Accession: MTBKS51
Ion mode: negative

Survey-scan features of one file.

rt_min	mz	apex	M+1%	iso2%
16.11	789.592	3.1e1	-	-
16.11	283.789	3.1e1	-	-
16.11	134.897	2.9e1	-	-
16.11	425.378	2.2e1	-	-
16.11	966.795	2.1e1	-	-
16.11	897.617	1.1e1	-	-
16.12	293.178	2.9e1	-	-
16.12	381.281	2.8e1	-	-
16.12	1103.837	2.0e1	-	-
16.12	272.795	1.6e1	-	-
16.12	529.407	9.1e0	-	-
16.13	184.866	4.7e1	-	-
16.13	838.480	3.2e1	-	-
16.13	641.428	3.2e1	-	-
16.13	871.660	2.7e1	-	-
16.13	887.689	2.3e1	-	-
16.13	216.857	4.9e1	-	-
16.13	965.797	3.2e1	-	-
16.14	917.703	2.5e1	-	-
16.14	197.860	2.0e1	-	-
16.14	913.712	1.4e1	-	-
16.15	325.191	2.0e1	-	-
16.15	613.431	1.8e1	-	-
16.16	755.461	1.7e1	-	-
16.16	1001.261	1.7e1	-	-
16.16	953.748	1.3e1	-	-
16.17	805.624	5.2e1	-	-
16.17	437.349	4.5e1	-	-
16.17	916.702	3.5e1	-	-
16.17	1144.862	1.6e1	-	-
16.18	997.807	3.8e1	-	-
16.18	102.938	3.0e1	-	-
16.18	627.440	2.4e1	-	-
16.18	118.933	2.2e1	-	-
16.18	183.863	2.0e1	-	-
16.18	141.927	1.1e1	-	-
16.18	1078.765	1.0e1	-	-
16.19	698.488	2.9e1	-	-
16.19	1101.778	1.6e1	-	-
16.19	925.244	3.6e1	-	-
16.19	998.795	2.5e1	-	-
16.19	819.543	1.7e1	-	-
16.19	659.497	1.0e1	-	-
16.20	113.929	6.5e1	-	-
16.20	381.286	3.2e1	-	-
16.20	1148.862	3.0e1	-	-
16.20	529.303	2.5e1	-	-
16.20	543.435	1.1e1	-	-
16.21	1118.853	1.4e1	-	-
16.22	134.899	3.7e1	-	-
16.22	846.617	2.5e1	-	-
16.22	1089.830	2.1e1	-	-
16.22	136.897	1.5e1	-	-
16.23	325.190	2.2e1	-	-
16.23	954.732	1.3e1	-	-
16.24	910.715	1.6e1	-	-
16.24	1091.813	2.3e1	-	-
16.24	885.648	1.8e1	-	-
16.24	486.291	1.6e1	-	-
16.25	915.679	5.5e1	-	-
16.25	965.811	3.0e1	-	-
16.25	1161.846	1.3e1	-	-
16.26	711.526	4.5e1	-	-
16.26	917.713	2.3e1	-	-
16.26	766.655	9.0e0	-	-
16.27	509.331	2.1e1	-	-
16.27	1130.836	1.1e1	-	-
16.28	951.787	3.4e1	-	-
16.28	872.681	2.5e1	-	-
16.28	1145.846	1.7e1	-	-
16.28	438.354	1.3e1	-	-
16.29	698.513	2.9e1	-	-
16.29	102.937	2.3e1	-	-
16.29	913.676	1.5e1	-	-
16.29	789.243	1.4e1	-	-
16.29	1163.894	1.3e1	-	-
16.29	185.864	1.3e1	-	-
16.29	274.801	1.2e1	-	-
16.29	368.982	1.0e1	-	-
16.30	997.823	3.5e1	-	-
16.30	198.868	2.5e1	-	-
16.30	222.847	2.4e1	-	-
16.30	1033.775	2.3e1	-	-
16.30	1078.787	1.4e1	-	-
16.30	793.625	1.1e1	-	-
16.30	901.679	5.3e1	-	-
16.30	1147.860	3.4e1	-	-
16.31	697.513	5.7e1	-	-
16.31	184.866	5.0e1	-	-
16.31	871.675	2.8e1	-	-
16.31	885.670	2.0e1	-	-
16.31	1149.893	1.6e1	-	-
16.32	739.423	2.8e1	-	-
16.33	845.614	5.5e1	39	-
16.33	1440.007	1.7e1	-	-
16.34	697.501	5.5e1	-	-
16.34	925.235	2.9e1	-	-
16.34	1162.882	1.2e1	-	-
16.35	1148.848	2.8e1	-	-
16.35	910.736	1.5e1	-	-
16.35	753.199	1.2e1	-	-
16.36	635.255	6.2e1	-	-
16.36	673.271	5.9e1	-	-
16.36	639.280	5.8e1	-	-
16.36	621.275	5.8e1	-	-
16.36	625.264	4.2e1	-	-
16.36	997.784	3.2e1	-	-
16.36	903.685	2.8e1	-	-
16.36	710.302	1.3e1	-	-
16.37	846.617	4.2e1	-	-
16.37	686.261	4.0e1	-	-
16.37	652.254	2.8e1	-	-
16.37	883.700	2.5e1	-	-
16.37	543.448	2.1e1	-	-
16.37	909.741	1.7e1	-	-
16.38	965.792	3.8e1	-	-
16.38	812.530	3.7e1	-	-
16.38	902.693	3.5e1	-	-
16.38	705.490	3.5e1	-	-
16.38	1064.781	2.0e1	-	-
16.39	409.292	2.8e1	-	-
16.39	438.349	2.0e1	-	-
16.39	770.452	1.2e1	-	-
16.39	995.785	1.1e1	-	-
16.40	970.542	5.5e1	-	-
16.40	887.707	4.7e1	-	-
16.40	118.933	1.7e1	-	-
16.40	741.335	1.4e1	-	-
16.41	845.623	6.2e1	-	-
16.41	485.291	4.9e1	-	-
16.41	943.519	4.7e1	-	-
16.41	783.434	4.7e1	-	-
16.41	482.341	3.4e1	-	-
16.41	293.180	2.2e1	-	-
16.41	114.938	2.2e1	-	-
16.41	1090.780	1.9e1	-	-
16.42	437.334	6.4e1	-	-
16.42	1021.545	5.2e1	-	-
16.42	915.696	5.1e1	-	-
16.42	1148.866	3.6e1	-	-
16.42	1065.782	2.2e1	-	-
16.42	1047.774	1.5e1	-	-
16.42	1109.864	9.1e0	-	-
16.43	802.426	3.9e1	-	-
16.43	1101.824	1.8e1	-	-
16.44	832.641	2.7e1	-	-
16.44	999.809	2.6e1	-	-
16.44	1209.804	1.4e1	-	-
16.44	145.926	1.3e1	-	-
16.45	882.709	2.4e1	-	-
16.45	1049.786	2.4e1	-	-
16.45	1005.765	2.1e1	-	-
16.45	1104.852	1.9e1	-	-
16.45	1141.854	1.8e1	-	-
16.46	466.344	3.3e1	-	-
16.46	803.572	2.0e1	-	-
16.46	710.491	1.6e1	-	-
16.46	719.596	1.5e1	-	-
16.46	714.192	1.4e1	-	-
16.46	184.869	4.4e1	-	-
16.46	134.900	3.9e1	-	-
16.46	943.705	2.0e1	-	-
16.47	951.773	4.1e1	-	-
16.47	136.897	1.7e1	-	-
16.47	1138.863	1.4e1	-	-
16.48	885.686	2.5e1	-	-
16.48	325.188	1.9e1	-	-
16.48	817.607	1.4e1	-	-
16.49	1092.836	3.6e1	-	-
16.49	1136.873	3.5e1	-	-
16.49	1123.829	2.3e1	-	-
16.49	953.779	1.4e1	-	-
16.50	916.706	3.3e1	-	-
16.50	965.794	3.3e1	-	-
16.50	930.683	2.6e1	-	-
16.50	1211.863	1.7e1	-	-
16.50	1034.765	1.4e1	-	-
16.51	1090.838	3.0e1	-	-
16.51	719.535	2.2e1	-	-
16.51	118.929	2.1e1	-	-
16.51	1144.838	2.0e1	-	-
16.51	882.729	2.0e1	-	-
16.51	681.490	1.8e1	-	-
16.51	640.427	1.7e1	-	-
16.52	641.452	3.5e1	-	-
16.52	670.527	3.3e1	-	-
16.52	698.514	2.7e1	-	-
16.52	381.291	2.1e1	-	-
16.53	576.431	2.8e1	-	-
16.53	627.441	2.7e1	-	-
16.53	574.107	2.1e1	-	-
16.54	114.936	3.0e1	-	-
16.54	184.865	3.0e1	-	-
16.54	919.692	2.3e1	-	-
16.54	577.425	2.1e1	-	-
16.54	804.581	1.0e1	-	-
16.55	524.340	2.0e1	-	-
16.55	918.674	1.6e1	-	-
16.56	113.931	5.8e1	-	-
16.56	846.620	5.8e1	45	-
